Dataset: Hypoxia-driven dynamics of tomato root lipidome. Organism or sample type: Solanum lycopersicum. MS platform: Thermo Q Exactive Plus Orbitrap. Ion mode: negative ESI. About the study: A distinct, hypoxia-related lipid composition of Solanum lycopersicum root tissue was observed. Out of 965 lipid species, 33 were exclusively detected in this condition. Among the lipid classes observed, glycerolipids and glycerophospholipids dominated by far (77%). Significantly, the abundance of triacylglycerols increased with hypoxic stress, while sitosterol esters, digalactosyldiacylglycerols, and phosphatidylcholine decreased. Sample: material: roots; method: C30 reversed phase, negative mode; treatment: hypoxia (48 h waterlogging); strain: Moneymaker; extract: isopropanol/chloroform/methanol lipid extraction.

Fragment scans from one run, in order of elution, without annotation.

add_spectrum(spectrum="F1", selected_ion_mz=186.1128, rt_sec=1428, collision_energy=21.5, Mz=np.array([186.1126,158.8917,142.8974,142.0945,141.9043,125.0959]), i=np.array([100,9,7,4,3,57]))

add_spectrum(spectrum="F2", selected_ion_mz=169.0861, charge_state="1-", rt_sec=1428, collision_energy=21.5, Mz=np.array([169.0859,125.0959,125.0596,119.8527,112.0066,97.0646,71.0487]), i=np.array([39,100,12,4,4,14,7]))

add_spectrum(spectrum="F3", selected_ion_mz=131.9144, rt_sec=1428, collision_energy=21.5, Mz=np.array([115.9193,100.9321,99.9244,69.8956,69.8913]), i=np.array([100,7,7,8,4]))

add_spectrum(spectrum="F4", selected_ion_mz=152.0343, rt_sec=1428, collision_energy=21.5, Mz=np.array([152.0343,108.0446,92.9275,91.9299,82.0823,70.9033]), i=np.array([100,6,7,9,4,3]))

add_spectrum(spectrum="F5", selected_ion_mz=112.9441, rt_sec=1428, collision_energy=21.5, Mz=np.array([68.9942]), i=np.array([100]))

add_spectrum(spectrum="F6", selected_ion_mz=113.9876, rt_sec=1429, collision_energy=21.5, Mz=np.array([113.9876,97.9299,69.9976,68.9942,59.0486,57.0331]), i=np.array([20,20,89,100,4,3]))

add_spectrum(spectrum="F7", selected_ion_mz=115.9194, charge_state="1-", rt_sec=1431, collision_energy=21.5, Mz=np.array([115.9194,99.9243]), i=np.array([100,12]))

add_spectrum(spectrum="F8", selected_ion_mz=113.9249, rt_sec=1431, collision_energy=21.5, Mz=np.array([113.9249,97.9298,69.9976,68.9943,59.0486,57.0330]), i=np.array([100,10,62,74,2,2]))

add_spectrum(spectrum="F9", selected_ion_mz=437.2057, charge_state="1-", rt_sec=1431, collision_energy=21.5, Mz=np.array([370.2698,348.7091,256.7116,119.8527,112.9843,68.9942]), i=np.array([3,2,2,2,100,10]))

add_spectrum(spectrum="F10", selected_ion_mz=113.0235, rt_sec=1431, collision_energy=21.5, Mz=np.array([68.9943]), i=np.array([100]))

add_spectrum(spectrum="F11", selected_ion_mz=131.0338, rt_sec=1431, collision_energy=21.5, Mz=np.array([131.0337,113.9250,99.9243,98.9378,87.0438,85.0644,68.9380]), i=np.array([9,82,23,5,37,12,100]))

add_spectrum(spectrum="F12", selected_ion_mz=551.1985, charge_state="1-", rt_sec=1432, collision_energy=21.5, Mz=np.array([404.9630,202.8801,139.9548,112.9842,80.9171,68.9942,52.9973]), i=np.array([3,2,2,100,2,13,3]))

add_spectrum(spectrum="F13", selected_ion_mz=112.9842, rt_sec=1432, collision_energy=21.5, Mz=np.array([112.9842,68.9942]), i=np.array([10,100]))

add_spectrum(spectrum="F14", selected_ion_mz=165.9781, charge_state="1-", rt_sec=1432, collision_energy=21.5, Mz=np.array([165.9781,70.0798]), i=np.array([100,8]))

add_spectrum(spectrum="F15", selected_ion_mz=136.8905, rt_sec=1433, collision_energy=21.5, Mz=np.array([136.8905,93.0331,63.0276,53.9383]), i=np.array([100,21,2,2]))

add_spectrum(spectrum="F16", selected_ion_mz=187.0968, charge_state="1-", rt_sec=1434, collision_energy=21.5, Mz=np.array([187.0970,159.8928,158.8920,143.8980,143.0704,142.8968,140.0709,139.1457,126.0993,125.0959,115.9193,99.9245,59.0124]), i=np.array([100,32,21,14,2,16,2,2,6,58,3,2,3]))

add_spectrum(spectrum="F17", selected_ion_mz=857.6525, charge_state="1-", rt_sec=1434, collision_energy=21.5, Mz=np.array([769.6410,486.0837,373.9609,280.8985,266.8761,252.8209,183.1591,73.9274]), i=np.array([94,96,100,89,87,81,77,72]))

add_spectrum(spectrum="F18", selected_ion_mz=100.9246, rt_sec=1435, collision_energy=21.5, Mz=np.array([100.9246,83.9291]), i=np.array([100,2]))

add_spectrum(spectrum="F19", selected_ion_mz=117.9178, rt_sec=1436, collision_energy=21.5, Mz=np.array([117.9178,101.9227,100.9244,99.9244]), i=np.array([35,4,13,100]))

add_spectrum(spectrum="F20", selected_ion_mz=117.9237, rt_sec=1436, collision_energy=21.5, Mz=np.array([117.9273,101.9227,100.9245,99.9244,70.9703]), i=np.array([100,3,11,64,2]))

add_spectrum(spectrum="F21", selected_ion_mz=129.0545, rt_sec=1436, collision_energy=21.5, Mz=np.array([129.0544,99.9243,85.0280]), i=np.array([28,100,67]))

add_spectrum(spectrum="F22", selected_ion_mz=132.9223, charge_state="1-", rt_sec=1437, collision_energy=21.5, Mz=np.array([132.9222,116.9196,115.9194,100.9322]), i=np.array([19,4,100,8]))

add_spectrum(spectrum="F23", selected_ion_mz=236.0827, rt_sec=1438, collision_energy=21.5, Mz=np.array([236.0828,229.9126,204.9404,203.9409,194.0336,190.9281,178.0402,176.0244,174.0084,161.8937,146.9582,135.9928,125.0361,107.9251,103.9188,91.9300,60.9610]), i=np.array([23,5,12,15,6,10,100,70,24,5,6,6,5,12,18,36,5]))

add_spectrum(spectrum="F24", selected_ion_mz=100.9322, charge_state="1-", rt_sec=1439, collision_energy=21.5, Mz=np.array([100.9322,71.1043]), i=np.array([100,2]))

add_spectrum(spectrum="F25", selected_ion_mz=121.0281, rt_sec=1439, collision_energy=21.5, Mz=np.array([121.0282,70.0603,70.0562]), i=np.array([100,5,19]))

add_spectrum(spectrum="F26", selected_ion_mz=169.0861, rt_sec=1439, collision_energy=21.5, Mz=np.array([169.0857,125.0959,125.0594,97.0644,72.0599,71.0487]), i=np.array([51,100,14,16,5,10]))

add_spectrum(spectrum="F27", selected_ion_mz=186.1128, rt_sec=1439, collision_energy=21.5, Mz=np.array([186.1127,158.8918,142.8972,141.9046,139.8882,127.8879,125.0959,115.0518,112.9837,86.0064,74.0927,63.0227,51.9516]), i=np.array([100,22,16,3,6,3,56,2,2,2,2,3,2]))

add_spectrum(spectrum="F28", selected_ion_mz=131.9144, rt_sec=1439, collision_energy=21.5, Mz=np.array([115.9194,100.9322,99.9243,68.8413]), i=np.array([100,6,7,19]))

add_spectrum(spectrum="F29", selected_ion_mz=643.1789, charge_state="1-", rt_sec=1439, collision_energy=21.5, Mz=np.array([584.2856,457.3788,305.7255,280.0660,193.9848,158.9745,143.9097,115.9195,100.9325,71.0266]), i=np.array([3,3,3,3,3,100,3,47,18,16]))

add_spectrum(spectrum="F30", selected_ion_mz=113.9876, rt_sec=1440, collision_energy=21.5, Mz=np.array([113.9876,97.9299,69.9976,68.9943,59.0486,57.0329]), i=np.array([19,20,93,100,4,3]))

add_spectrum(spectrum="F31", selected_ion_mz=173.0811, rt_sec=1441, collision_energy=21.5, Mz=np.array([173.0811,154.9459,145.0346,142.1719,129.8777,129.0909,127.1122,116.9271,115.9196,111.0801,99.9244,80.8774,59.0123,58.0902,57.0331]), i=np.array([100,3,4,4,16,4,4,4,4,52,9,3,10,3,4]))

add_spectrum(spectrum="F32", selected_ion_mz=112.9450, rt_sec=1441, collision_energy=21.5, Mz=np.array([68.9942,68.8823]), i=np.array([100,4]))

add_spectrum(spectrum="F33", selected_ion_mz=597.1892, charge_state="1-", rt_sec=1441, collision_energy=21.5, Mz=np.array([321.3202,168.0562,158.9746,115.9195,112.9842,100.9322,78.0818,70.0658,70.0617,57.9907]), i=np.array([3,3,100,43,13,17,3,27,5,3]))

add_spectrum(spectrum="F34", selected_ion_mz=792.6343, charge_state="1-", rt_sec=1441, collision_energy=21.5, Mz=np.array([695.4954,411.7781,367.7872,301.8875,234.8660,180.1776,112.9843,71.0848,71.0813,71.0769,68.9941]), i=np.array([4,4,3,3,3,3,100,7,13,3,10]))

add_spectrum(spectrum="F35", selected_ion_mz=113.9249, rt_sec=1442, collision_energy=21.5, Mz=np.array([113.9249,97.9298,69.9976,68.9943,59.0486,57.0331]), i=np.array([100,12,58,65,3,1]))

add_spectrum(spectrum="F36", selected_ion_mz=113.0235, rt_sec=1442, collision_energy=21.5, Mz=np.array([68.9942]), i=np.array([100]))

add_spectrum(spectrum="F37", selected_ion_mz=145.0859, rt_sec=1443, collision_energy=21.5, Mz=np.array([145.0861,116.9273,116.9195,115.9194,101.9323,101.0595,100.9322,99.9243,83.0487,71.0632]), i=np.array([2,5,12,100,7,4,61,4,4,4]))

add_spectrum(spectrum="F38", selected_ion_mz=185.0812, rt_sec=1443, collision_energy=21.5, Mz=np.array([185.0819,167.0703,156.8938,141.0910,140.8987,140.8672,138.8894,125.0958,123.0800,115.0388,97.0645,74.0021,71.0835,71.0797,71.0743,60.9295,51.0562]), i=np.array([47,7,100,53,79,7,9,22,15,6,9,5,13,23,5,5,5]))

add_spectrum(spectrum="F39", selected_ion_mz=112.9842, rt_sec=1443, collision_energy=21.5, Mz=np.array([112.9842,68.9943]), i=np.array([9,100]))

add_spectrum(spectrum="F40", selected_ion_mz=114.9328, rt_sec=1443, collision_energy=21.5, Mz=np.array([114.9327,99.9243,97.9300,71.0122,68.9942]), i=np.array([100,61,11,2,20]))

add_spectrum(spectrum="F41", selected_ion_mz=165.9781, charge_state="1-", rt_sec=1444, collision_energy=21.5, Mz=np.array([165.9781,156.1213,151.9839,134.0054,101.9319,73.9522]), i=np.array([100,1,1,1,1,1]))

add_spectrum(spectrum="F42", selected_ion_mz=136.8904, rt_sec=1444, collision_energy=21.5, Mz=np.array([136.8906,109.0279,108.8980,108.0198,97.9372,93.0332,61.0425]), i=np.array([100,2,2,2,2,23,2]))

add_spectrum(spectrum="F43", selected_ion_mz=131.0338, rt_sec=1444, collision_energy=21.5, Mz=np.array([131.0336,113.9249,113.0235,99.9244,98.9374,87.0437,85.0644]), i=np.array([13,100,6,27,10,36,12]))

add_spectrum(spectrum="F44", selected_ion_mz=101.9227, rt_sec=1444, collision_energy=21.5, Mz=np.array([101.9227,99.9243]), i=np.array([99,100]))

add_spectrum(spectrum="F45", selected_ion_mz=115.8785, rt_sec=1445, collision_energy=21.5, Mz=np.array([115.8780,99.9244,71.0801]), i=np.array([5,100,5]))

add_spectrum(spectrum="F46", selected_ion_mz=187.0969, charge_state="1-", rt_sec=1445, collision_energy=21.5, Mz=np.array([187.0969,159.8929,158.8917,143.8979,143.1063,142.8969,125.0959,125.0596,120.8571,116.9272,99.9242,95.9471,80.0457]), i=np.array([100,26,21,18,3,12,46,2,2,2,3,2,2]))

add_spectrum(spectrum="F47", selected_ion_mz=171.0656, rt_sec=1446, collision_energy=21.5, Mz=np.array([171.0652,127.1113,127.0753]), i=np.array([61,21,100]))

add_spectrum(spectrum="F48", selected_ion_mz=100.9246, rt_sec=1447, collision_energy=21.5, Mz=np.array([100.9246,70.2192,70.2148]), i=np.array([100,4,4]))

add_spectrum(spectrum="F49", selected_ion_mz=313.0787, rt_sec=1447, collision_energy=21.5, Mz=np.array([297.0478,255.2332,163.8390,96.9947,91.0206,75.0072]), i=np.array([4,6,6,3,100,39]))

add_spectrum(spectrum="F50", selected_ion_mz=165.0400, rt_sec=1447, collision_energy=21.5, Mz=np.array([165.0404,150.0075,149.0085,121.0282,119.0344,93.0330]), i=np.array([73,6,100,34,4,4]))

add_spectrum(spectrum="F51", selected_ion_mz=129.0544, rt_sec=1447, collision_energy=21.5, Mz=np.array([129.0547,101.0227,99.9246,85.0278,52.0660]), i=np.array([32,38,78,100,19]))

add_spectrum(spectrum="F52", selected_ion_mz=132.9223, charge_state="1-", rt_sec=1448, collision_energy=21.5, Mz=np.array([132.9222,116.9195,115.9194,100.9322]), i=np.array([19,6,100,8]))

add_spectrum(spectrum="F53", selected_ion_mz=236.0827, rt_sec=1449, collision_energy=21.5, Mz=np.array([236.0863,203.9406,190.9274,178.0401,176.0245,174.0087,146.9380,145.9302,135.9927,107.9251,103.9302,103.9188,91.9301,87.9238]), i=np.array([32,9,11,100,75,34,7,9,10,12,6,33,24,7]))

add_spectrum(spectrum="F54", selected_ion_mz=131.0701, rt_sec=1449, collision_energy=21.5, Mz=np.array([131.0700,113.9250,99.9244,98.9381,87.0439,85.0643,71.0842,71.0809,71.0760,59.0124,50.0809]), i=np.array([37,100,34,8,43,13,13,15,12,7,5]))

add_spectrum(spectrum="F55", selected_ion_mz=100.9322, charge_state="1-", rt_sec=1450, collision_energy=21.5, Mz=np.array([100.9322,71.1049,71.1007]), i=np.array([100,1,1]))

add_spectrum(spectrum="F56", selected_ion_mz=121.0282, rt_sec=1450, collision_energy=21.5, Mz=np.array([121.0281,94.0284]), i=np.array([100,6]))

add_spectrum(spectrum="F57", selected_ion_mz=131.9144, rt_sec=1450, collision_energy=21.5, Mz=np.array([115.9194,100.9322,99.9244]), i=np.array([100,6,8]))

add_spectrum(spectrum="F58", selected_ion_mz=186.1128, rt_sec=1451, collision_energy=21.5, Mz=np.array([186.1126,169.0858,158.8921,142.8971,139.8882,125.0959,115.9014,69.9601]), i=np.array([100,3,19,12,4,57,2,26]))

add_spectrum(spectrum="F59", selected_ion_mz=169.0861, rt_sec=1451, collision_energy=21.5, Mz=np.array([169.0861,125.0959,125.0594,97.0642,71.0489,50.9754]), i=np.array([56,100,17,9,6,5]))

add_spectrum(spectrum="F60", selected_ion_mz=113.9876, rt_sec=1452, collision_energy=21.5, Mz=np.array([113.9876,97.9298,69.9976,68.9942,59.0487,57.0331]), i=np.array([20,16,80,100,4,3]))
